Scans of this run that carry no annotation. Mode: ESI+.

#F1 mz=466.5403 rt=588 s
107.966 / 4%
158.974 / 3%
193.072 / 3%
240.260 / 3%
242.286 / 7%
268.300 / 3%
286.883 / 3%
300.897 / 2%
344.233 / 3%
466.540 / 100%

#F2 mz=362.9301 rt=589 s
90.977 / 16%
121.100 / 18%
158.966 / 100%
159.969 / 13%
226.955 / 62%
231.085 / 12%
269.305 / 13%
274.160 / 12%
278.909 / 16%
300.887 / 19%

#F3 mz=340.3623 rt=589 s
100.073 / 29%
102.094 / 25%
105.955 / 24%
116.104 / 28%
135.006 / 33%
142.122 / 23%
200.200 / 25%
326.195 / 25%
338.197 / 18%
340.364 / 100%

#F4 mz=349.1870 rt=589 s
139.017 / 2%
190.128 / 20%
213.017 / 23%
233.062 / 18%
235.136 / 12%
335.162 / 15%
347.238 / 20%
349.187 / 100%

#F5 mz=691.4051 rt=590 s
115.077 / 16%
162.944 / 17%
184.069 / 25%
200.956 / 17%
226.954 / 22%
271.983 / 17%
276.939 / 22%
336.926 / 20%
640.818 / 17%
691.403 / 100%

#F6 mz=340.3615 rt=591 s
97.064 / 38%
102.093 / 72%
113.062 / 50%
116.108 / 42%
156.142 / 50%
158.155 / 50%
184.887 / 50%
225.041 / 60%
338.190 / 39%
340.364 / 100%

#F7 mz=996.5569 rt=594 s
226.952 / 41%
745.902 / 37%
746.734 / 40%
766.591 / 42%
772.524 / 41%
782.569 / 38%
792.583 / 100%
793.601 / 48%
858.607 / 46%
861.581 / 49%

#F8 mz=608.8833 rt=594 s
135.003 / 16%
150.128 / 18%
158.967 / 21%
200.954 / 100%
265.982 / 17%
282.315 / 14%
336.931 / 28%
378.922 / 14%
471.186 / 16%
582.855 / 17%

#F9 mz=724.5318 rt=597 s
109.101 / 29%
120.968 / 27%
164.013 / 100%
184.079 / 26%
226.952 / 27%
339.296 / 33%
390.288 / 29%
681.488 / 70%
682.493 / 39%
724.537 / 62%

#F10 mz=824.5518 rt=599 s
184.075 / 100%
226.953 / 30%
552.791 / 17%
697.491 / 30%
746.520 / 19%
756.557 / 80%
757.570 / 67%
766.579 / 27%
783.546 / 25%
822.626 / 19%

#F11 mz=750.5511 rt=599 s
164.008 / 34%
184.075 / 100%
226.951 / 29%
361.275 / 28%
362.280 / 23%
605.562 / 19%
606.561 / 20%
707.514 / 31%
747.521 / 28%
750.545 / 37%

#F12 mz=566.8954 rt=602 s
158.965 / 35%
197.083 / 10%
226.955 / 100%
228.959 / 15%
282.280 / 9%
310.311 / 10%
327.342 / 9%
341.264 / 9%
362.932 / 9%
460.850 / 9%

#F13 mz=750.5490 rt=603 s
164.011 / 63%
184.075 / 97%
185.131 / 51%
605.560 / 74%
606.560 / 100%
607.555 / 46%
707.510 / 51%
709.384 / 51%
747.529 / 52%
750.546 / 46%

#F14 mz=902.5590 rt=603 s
226.952 / 100%
377.985 / 38%
430.913 / 64%
553.839 / 44%
766.576 / 60%
767.586 / 81%
773.513 / 46%
832.589 / 76%
835.552 / 38%
835.676 / 47%

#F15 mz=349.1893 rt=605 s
124.998 / 48%
142.961 / 24%
165.005 / 12%
262.258 / 33%
322.056 / 7%
333.227 / 24%
349.187 / 100%

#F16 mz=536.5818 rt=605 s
130.159 / 13%
135.003 / 14%
136.007 / 12%
197.978 / 12%
226.944 / 12%
230.934 / 13%
265.965 / 11%
284.296 / 12%
493.777 / 21%
536.579 / 100%

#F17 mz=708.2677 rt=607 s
216.936 / 49%
225.065 / 31%
226.951 / 38%
270.977 / 35%
348.311 / 29%
582.024 / 30%
667.245 / 96%
668.253 / 40%
669.251 / 100%
670.238 / 35%

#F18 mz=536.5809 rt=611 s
129.990 / 20%
158.972 / 23%
166.053 / 18%
197.981 / 19%
200.949 / 17%
265.966 / 36%
268.972 / 29%
298.929 / 20%
479.286 / 18%
536.580 / 100%

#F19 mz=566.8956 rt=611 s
135.006 / 8%
158.965 / 64%
161.117 / 9%
226.954 / 100%
227.956 / 9%
309.320 / 9%
310.326 / 9%
351.236 / 9%
385.865 / 8%
421.250 / 8%

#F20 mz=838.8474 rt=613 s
184.076 / 60%
207.997 / 32%
226.954 / 66%
294.944 / 54%
362.932 / 54%
430.919 / 100%
766.576 / 35%
767.587 / 41%
772.555 / 37%
836.677 / 39%

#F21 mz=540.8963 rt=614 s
158.962 / 21%
197.979 / 19%
200.954 / 100%
202.992 / 22%
233.159 / 23%
265.958 / 23%
268.255 / 19%
538.580 / 21%
538.630 / 23%
539.365 / 29%

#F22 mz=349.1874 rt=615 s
50.004 / 3%
143.957 / 21%
176.070 / 21%
195.071 / 27%
329.206 / 21%
341.161 / 22%
349.188 / 100%

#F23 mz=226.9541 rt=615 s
114.127 / 44%
142.163 / 100%
156.082 / 49%
165.008 / 43%
167.072 / 37%
167.167 / 55%
169.090 / 54%
184.211 / 37%
210.131 / 39%
225.140 / 33%

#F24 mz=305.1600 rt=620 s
91.055 / 30%
92.060 / 20%
122.103 / 23%
212.240 / 75%
264.086 / 18%
288.172 / 25%
300.366 / 3%
303.180 / 23%
305.160 / 100%

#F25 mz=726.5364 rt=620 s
119.087 / 100%
164.010 / 33%
226.952 / 35%
339.294 / 60%
413.335 / 27%
664.456 / 30%
681.477 / 48%
682.491 / 49%
686.457 / 26%
724.536 / 39%

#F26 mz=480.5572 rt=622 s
123.044 / 6%
251.131 / 5%
256.296 / 5%
270.328 / 6%
322.868 / 5%
349.184 / 6%
381.308 / 5%
425.279 / 5%
478.324 / 5%
480.556 / 100%

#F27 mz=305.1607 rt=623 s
91.055 / 43%
104.018 / 44%
212.243 / 84%
305.159 / 100%

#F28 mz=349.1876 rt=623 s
123.040 / 31%
179.115 / 57%
207.141 / 18%
215.040 / 49%
216.051 / 11%
275.107 / 37%
291.156 / 32%
337.129 / 46%
347.252 / 35%
349.186 / 100%

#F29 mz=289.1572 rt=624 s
116.948 / 41%
123.910 / 82%
128.000 / 43%
139.071 / 41%
151.122 / 100%
173.018 / 40%
194.980 / 38%
248.134 / 53%
267.060 / 38%
277.174 / 44%

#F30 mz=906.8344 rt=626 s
283.016 / 19%
312.299 / 19%
362.932 / 33%
430.924 / 100%
498.902 / 51%
566.899 / 26%
703.391 / 18%
767.580 / 21%
784.601 / 23%
836.673 / 26%

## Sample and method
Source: Homo sapiens
Acquired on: maXis
Study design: Longitudinal sputum samples from cystic fibrosis patients were profiled by untargeted LC-MS/MS to see how the sputum metabolome changes through pulmonary exacerbation, treatment and stable periods. The design also examines patient-to-patient variation, including one patient followed over several exacerbations.
Extract: ethyl acetate then methanol
Method: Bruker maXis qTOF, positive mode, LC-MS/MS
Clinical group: cystic fibrosis
Material: sputum
Data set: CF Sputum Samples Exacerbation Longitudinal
